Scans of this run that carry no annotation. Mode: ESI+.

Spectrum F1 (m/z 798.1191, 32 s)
> 160.0753=100.00
> 161.0794=12.30
> 177.1020=9.80
> 178.1043=5.26
> 622.0260=13.89

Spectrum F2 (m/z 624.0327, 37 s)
> 477.9860=6.09
> 540.0045=14.14
> 558.0162=4.32
> 622.0284=100.00

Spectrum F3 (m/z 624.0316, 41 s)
> 393.9688=4.30
> 475.9921=4.33
> 477.9868=6.63
> 540.0042=14.86
> 558.0157=5.48
> 622.0287=100.00

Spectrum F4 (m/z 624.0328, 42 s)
> 475.9911=4.08
> 477.9872=5.41
> 540.0050=15.44
> 558.0150=4.54
> 622.0284=100.00

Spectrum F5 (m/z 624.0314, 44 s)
> 393.9697=4.31
> 477.9873=5.31
> 540.0057=14.25
> 558.0152=4.50
> 622.0286=100.00

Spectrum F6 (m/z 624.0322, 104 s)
> 477.9882=5.25
> 540.0041=16.56
> 558.0157=4.30
> 622.0290=100.00

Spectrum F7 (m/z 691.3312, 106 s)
> 112.1131=4.00
> 293.1845=4.03
> 521.1885=5.96
> 620.2556=11.79
> 673.3116=5.25
> 675.2967=4.39
> 689.3147=12.21
> 691.3319=100.00

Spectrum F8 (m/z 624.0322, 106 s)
> 393.9686=4.62
> 477.9880=5.81
> 540.0049=13.20
> 558.0166=4.51
> 622.0292=100.00

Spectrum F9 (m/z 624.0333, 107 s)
> 393.9698=4.28
> 477.9899=6.53
> 540.0048=14.18
> 558.0143=4.87
> 622.0297=100.00

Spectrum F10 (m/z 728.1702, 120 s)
> 163.0388=51.90
> 164.0443=5.35
> 215.0512=4.14
> 374.0743=4.86
> 377.0829=100.00
> 378.0850=12.41

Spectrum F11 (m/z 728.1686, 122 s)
> 163.0386=56.64
> 215.0506=5.86
> 359.0733=4.55
> 374.0723=5.36
> 377.0835=100.00
> 378.0862=12.83
> 411.0576=5.13
> 429.0699=5.09

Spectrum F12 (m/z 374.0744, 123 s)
> 124.9929=4.45
> 135.0442=8.18
> 145.0273=13.09
> 163.0387=100.00
> 164.0419=5.97
> 213.0072=5.45
> 215.0529=4.56
> 218.9950=5.16
> 231.0159=7.23
> 237.0043=4.91
> 255.0177=4.58
> 273.0272=4.78
> 359.0705=4.83

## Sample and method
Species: Solanum lycopersicum
Acquired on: maXis
Preparation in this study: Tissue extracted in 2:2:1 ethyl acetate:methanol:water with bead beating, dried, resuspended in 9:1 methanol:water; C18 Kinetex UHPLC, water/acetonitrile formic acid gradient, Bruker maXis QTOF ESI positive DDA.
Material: petiole
Method: maXis QTOF, C18, positive mode
Dataset: 3D Nightshade MaXis
Accession: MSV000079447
